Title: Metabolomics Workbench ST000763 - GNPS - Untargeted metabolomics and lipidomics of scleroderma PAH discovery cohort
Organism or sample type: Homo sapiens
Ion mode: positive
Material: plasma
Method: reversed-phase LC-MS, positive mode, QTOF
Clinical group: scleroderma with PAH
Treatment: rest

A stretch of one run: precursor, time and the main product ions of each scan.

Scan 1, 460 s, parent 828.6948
666.6372;100
810.6685;91
648.6185;68
184.0739;31
630.6128;25
768.5124;13
770.6039;12
647.6300;8
264.2635;8
820.7048;5
768.5393;4
819.6988;4
646.6119;3
266.2632;3
252.2631;3
628.6028;3
265.2427;3
629.6005;2
821.6808;2
785.5813;2
760.6077;2
300.2957;2

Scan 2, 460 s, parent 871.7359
813.6833;100
184.0738;17
871.7374;14

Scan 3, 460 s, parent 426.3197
426.3187;100
417.3132;16
162.9457;14
264.2680;10
222.0199;5
184.0739;3
285.6869;2
404.3179;2
100.1146;2
118.9214;2
86.0985;1
417.8157;1
104.1055;1
136.9281;1
166.0651;1
307.1978;1
387.7794;1
55.0582;1
294.1921;1
276.2645;1
139.0866;1

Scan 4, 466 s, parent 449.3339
449.3384;100
59.0635;75
350.3410;21
419.3301;15
410.3184;7
241.0650;5
206.0459;3
418.8323;3
350.3694;3
100.1201;2
366.1738;2
350.3179;2

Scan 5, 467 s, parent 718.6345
718.6261;100
100.1131;21
184.0738;18
577.5161;3
611.2741;2
603.5137;2
185.0775;2
603.5571;1
311.2888;1
83.0882;1

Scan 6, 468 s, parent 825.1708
184.0734;100
825.1594;32
813.6787;31
814.6888;28
776.5946;6
653.6055;6
185.0765;5
652.6035;4
777.5997;4
777.5746;3
125.0014;3

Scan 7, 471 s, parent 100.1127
55.0580;100
83.0875;73
100.1139;55
53.0420;4

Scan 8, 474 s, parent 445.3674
427.3542;100
343.1922;98
428.3809;82
307.3021;58
289.2875;37
193.0844;24
324.9914;24
111.1219;23
139.0760;21
415.3212;18
403.3511;18
344.1960;16
316.1808;16
55.0577;13
97.1052;13
417.3616;9
414.8051;9
83.0886;8

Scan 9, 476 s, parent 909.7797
851.6686;100
792.6697;56
810.6817;28
909.7825;26
630.6187;24
824.6670;10
184.0733;8
612.6033;6
648.6321;6
850.6661;5
264.2681;5
765.5869;4
262.2498;3
810.5938;2

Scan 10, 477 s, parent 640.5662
640.5724;100
605.5405;55
340.2932;38
341.2951;25
339.2923;18
623.5472;9
100.1139;6
553.5811;3
604.5312;2
605.5872;1
265.2535;1
623.3198;1

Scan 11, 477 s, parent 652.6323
652.6356;100
553.5739;21
59.0638;13
634.6118;5
535.5569;5
576.5666;4
268.2998;2
285.2960;2
535.5262;2
236.2362;2
100.1145;2
552.5609;2
268.3105;1
535.5797;1
634.6359;1
598.5897;1
264.2646;1
552.5914;1
269.3063;1
355.3097;1
634.6480;1
616.5808;1
534.5643;1

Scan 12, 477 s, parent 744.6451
744.6448;100
100.1137;28
184.0730;18
603.5320;12
726.6547;5
406.3125;4
709.5145;3
311.2654;3
339.2863;2
640.5069;2
603.5488;2
83.0889;2
447.3847;1

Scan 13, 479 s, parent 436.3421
436.3379;100
391.2856;73
149.0226;70
353.1990;19
279.1577;14
391.2610;14
419.3257;12
167.0358;11
337.1970;5
57.0731;4
113.1345;4
71.0884;3
337.2140;3
275.1662;3
251.1412;3
102.1289;2

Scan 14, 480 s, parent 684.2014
684.2010;100
429.0881;30
341.0176;20
355.0705;12
221.0844;5
281.0521;3
207.0321;3
400.9877;2
266.9980;2
147.0654;2
295.1039;1
445.1127;1
489.0552;1
324.9852;1
73.0488;1

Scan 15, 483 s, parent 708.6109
708.6115;100
88.0765;17
603.5916;17
88.1135;14
663.4507;7
621.5948;6
591.5818;6
667.2367;4
593.5472;4
585.5797;3
551.3258;3
100.1111;3
690.5143;2
607.3694;2
602.5944;2
263.2499;1
263.2624;1
691.5606;1
706.3348;1
70.0707;1
691.4919;1
89.1143;1
607.3973;1
593.5099;1
262.2495;1
495.2635;1
675.4616;1
593.5367;1

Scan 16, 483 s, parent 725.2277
725.2238;100
643.5413;50
643.5083;38
626.6052;25
59.0614;23
59.0661;8

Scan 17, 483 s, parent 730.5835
730.5818;100
184.0715;9
339.2918;9
551.2958;4
392.2877;4
629.6207;3
59.0633;3
185.0809;3
712.6149;2
629.5941;2
369.3499;2
309.2744;2
264.2654;2
600.6004;1
589.6205;1
478.1840;1
294.3104;1

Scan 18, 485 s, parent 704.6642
704.6649;100
59.0635;11
628.6023;4
184.0726;3
605.6066;2
646.6097;1
185.0776;1
605.5820;1
262.2537;1
587.5999;1

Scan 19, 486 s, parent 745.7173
628.6016;100
646.6107;33
745.7173;29
262.2521;11
610.5911;9
264.2679;8

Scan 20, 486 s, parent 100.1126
55.0583;100
83.0882;74
100.1146;55
53.0422;4

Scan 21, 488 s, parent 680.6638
680.6634;100
663.4535;51
607.3910;16
551.3237;11
59.0638;10
593.6020;6
495.2553;6
100.1121;6
439.2090;3
383.1422;3
310.3093;2
88.1127;2
581.5711;2
309.3227;2
565.5176;1
327.3361;1
604.6071;1

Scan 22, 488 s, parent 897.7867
780.6661;100
837.6800;96
897.7874;68
798.6766;54
618.6133;36
810.6139;16
636.6199;13
778.6135;12
839.6917;12
839.6379;12
600.6031;12
264.2660;9
838.5958;9
778.5822;8
838.6655;8
250.2528;6
780.5513;4
654.6279;4
838.5669;4
852.6849;4
264.2793;3
602.6443;3
845.6745;3
839.7418;3
837.4733;3
812.6228;3
618.6580;2
618.5790;2

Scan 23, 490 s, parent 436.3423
391.2836;100
149.0229;92
436.3363;83
419.3167;12
279.1498;12
167.0294;11
353.2223;8
335.2029;7
261.1546;6
353.1732;6
353.1918;6
100.1135;5
113.1316;5
391.3107;4
71.0879;3
279.1677;3
59.0618;2
419.2344;2

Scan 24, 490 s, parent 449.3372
449.3380;100
59.0635;62
419.3347;22
350.3319;16
410.3325;6
100.1095;4
263.1440;3
241.0650;3
405.0374;3
428.3299;2
410.8399;2
366.1856;2
265.1357;2
206.0384;1

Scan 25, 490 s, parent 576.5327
576.5348;100
559.3905;30
559.3376;15
264.2700;12
277.2161;8
133.0853;7
321.2311;7
157.0846;6
468.3080;5
89.0634;1

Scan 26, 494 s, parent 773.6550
773.6469;100
632.6297;83
614.6219;21
755.6381;9
264.2685;6
184.0726;4
712.6052;4
392.3852;3

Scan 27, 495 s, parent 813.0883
184.0726;100
794.6880;80
632.6328;51
264.2707;26
614.6229;21
794.6591;20
654.6277;20
810.5938;19
809.6445;18
788.5961;17
794.7329;10
786.5891;9
810.6091;7
751.5397;4
278.2876;4
264.2550;4
810.6516;3
125.0017;3
808.5601;2
787.6630;2
778.5945;2

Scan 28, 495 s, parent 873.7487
815.6960;100
873.7470;17
184.0726;15

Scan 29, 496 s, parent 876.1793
876.1712;100
846.1622;39
837.6792;32
184.0731;31
838.6817;24
815.7029;20
817.7053;17
778.6008;8
816.6212;8
654.5916;5
816.5931;5
837.6417;4
818.7073;3
556.3483;3
654.6277;3
845.1449;3
816.7316;3
655.6130;3
817.7316;2
185.0736;2
104.1092;2
845.6640;2
794.6202;2

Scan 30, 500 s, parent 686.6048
651.5574;100
579.5306;23
313.2713;21
413.3261;9
267.2676;8
668.6429;6
650.6315;2
385.3030;2
239.2344;2
669.5883;2
339.2875;2

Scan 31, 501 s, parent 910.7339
852.6813;100
492.3725;14
184.0739;7
850.6439;4

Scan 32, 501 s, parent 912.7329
795.6893;100
854.6968;92
813.6991;46
633.6363;36
794.6827;15
632.6309;12
264.2688;11
615.6265;9
184.0738;7
812.6908;6
651.6460;5
265.2725;5
614.6216;3

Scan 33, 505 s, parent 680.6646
680.6645;100
59.0630;14
581.6034;12
663.4510;8
604.6014;4
607.3915;2
580.6004;2
551.3312;2
563.5996;2
495.2613;2
264.2686;1
269.3005;1
268.3008;1
662.6445;1
622.5977;1
575.4918;1
586.5931;1
622.6258;1

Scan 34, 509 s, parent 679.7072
580.5992;100
679.7076;86
661.6281;38
644.5722;29
581.5369;28
670.6074;25
379.2972;24
268.2979;16
606.6187;15
588.6150;13
74.0979;7
562.5916;6
408.3560;5
369.3381;5
634.6251;4
100.1092;4
606.5978;4
268.3107;4
88.1145;3

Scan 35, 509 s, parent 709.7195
604.6011;100
88.1129;32
622.6082;32
236.2382;14
610.6080;14
59.0639;10
586.5834;9
264.2703;8
610.5048;7
608.3933;7
692.5007;7
610.6287;7
632.6138;5
594.5807;5
664.4497;4
622.6301;4
282.2815;4
692.5325;4
254.2424;4
651.6352;4
574.5937;3
664.6552;3
608.6216;3
102.1288;2
526.5170;2
266.2854;2

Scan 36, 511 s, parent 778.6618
778.6621;100
743.6204;63
473.3290;17
221.0459;10
725.6081;10
461.2945;4
193.0125;4
713.5801;4
713.5596;3
100.1115;3
579.5099;2
761.6365;2
579.5479;2
731.6003;2
721.4726;2
579.5386;2
209.0099;2
776.1653;1
489.3299;1
761.5999;1
743.7295;1

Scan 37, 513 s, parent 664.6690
664.6664;100
646.6403;34
629.5353;9
59.0636;8
279.2860;7
278.2837;5
628.6275;5
280.2882;3
565.5594;3
606.6201;2
565.5742;2
647.5759;1
647.5233;1
496.2632;1
608.3849;1
608.4059;1
282.2834;1
377.2572;1
563.4148;1
606.5988;1
100.1144;1
266.2774;1
552.3311;1
339.2915;1
496.2480;1
267.2814;1
297.2971;1
646.5539;1

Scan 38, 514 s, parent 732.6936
633.6362;100
615.6247;17
632.6331;16
184.0728;6
266.2837;6
267.2867;3
614.6207;2

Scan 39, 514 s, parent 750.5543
651.6459;100
633.6365;51
750.5567;30
650.6439;21
632.6335;11
284.2941;3
310.3118;2
615.6204;2

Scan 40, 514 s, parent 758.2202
758.2205;100
281.0515;18
503.1058;13
184.0728;13
429.0890;10
741.5296;8
341.0236;7
415.0362;5
355.0730;4
282.2761;3
673.6385;2
147.0669;2
740.5244;2
221.0883;2
207.0314;2
361.2741;2
295.0973;1
741.1862;1
283.2817;1
73.0508;1
369.1168;1
266.9958;1

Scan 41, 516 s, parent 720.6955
720.6955;100
579.5323;13
59.0626;6
633.6401;5
621.6204;4
644.6282;3
619.6210;2
184.0738;2
605.5572;2
88.1147;2
601.6017;1
632.6488;1
264.2609;1
605.5404;1
718.4327;1
619.5893;1
662.6397;1
644.6085;1
369.3512;1

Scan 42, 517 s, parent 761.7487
644.6329;100
662.6435;32
761.7492;25
184.0732;19
264.2685;17
626.6235;8
185.0750;3
282.2796;3
278.2838;3
744.5477;2

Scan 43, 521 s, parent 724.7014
625.6323;100
619.6196;88
369.3509;47
88.1135;32
637.6359;30
624.6273;18
370.3580;11
618.6124;10
707.5885;10
371.3630;9
607.6310;9
264.2708;8
601.6116;8
308.2939;8
689.5761;6
651.6367;6
707.4957;6
250.2534;5
707.6259;5
89.1164;5
303.3057;4
636.6149;4
607.6031;4
285.3014;4
689.6143;4
265.2724;3
689.4876;3
609.5691;3

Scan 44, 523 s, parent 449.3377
449.3354;100
59.0635;55
350.3419;5
362.2159;2
366.2051;1
390.9888;1
366.1754;1
364.1775;1
350.1826;1

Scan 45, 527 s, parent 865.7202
806.6390;100
780.5524;38
682.6418;35
783.5662;18
805.5885;16
862.9358;9
807.5659;7
724.6594;7
721.4697;7
787.5930;5
805.6253;5
761.5781;5
847.6245;5
805.5482;4
782.5521;4
805.4714;4

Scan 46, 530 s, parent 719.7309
620.6323;100
719.7360;58
633.6371;25
602.6230;18
266.2827;6
184.0711;6
100.1136;5
340.2903;5
651.6428;5
614.6243;5
339.2869;5
283.2834;4
254.2807;4
265.2735;3
619.4116;3
615.6227;3
651.6576;3
264.2684;3
604.5445;3
282.2856;3
602.5767;2
88.1124;2
282.2740;2

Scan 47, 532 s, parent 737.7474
632.6320;100
737.7440;79
650.6425;35
88.1137;31
264.2685;21
614.6208;9
282.2789;3
638.6422;2
602.6208;2

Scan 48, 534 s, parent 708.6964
708.6956;100
59.0638;15
609.6353;13
632.6328;5
591.6229;2
608.6318;2
650.6392;1
264.2678;1
268.2999;1
635.6476;1
706.4275;1
269.3020;1

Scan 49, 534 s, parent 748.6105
748.6088;100
649.4642;14
432.3529;14
670.5723;3
184.0737;3
648.4854;2
650.6323;2
730.5879;1
629.5514;1
648.4437;1
607.5571;1
385.2774;1
407.3181;1
688.5786;1
649.5155;1
640.5720;1
492.3634;1
746.2061;1

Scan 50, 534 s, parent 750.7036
633.6365;100
651.6458;33
632.6342;17
264.2686;15
709.3756;11
265.2720;9
615.6250;9
650.6445;5
282.2810;2

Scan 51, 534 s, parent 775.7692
658.6483;100
775.7639;34
676.6565;30
715.4553;21
640.6356;10
264.2683;9
184.0729;4
290.2836;4
292.3003;4
88.1147;3
445.1932;2
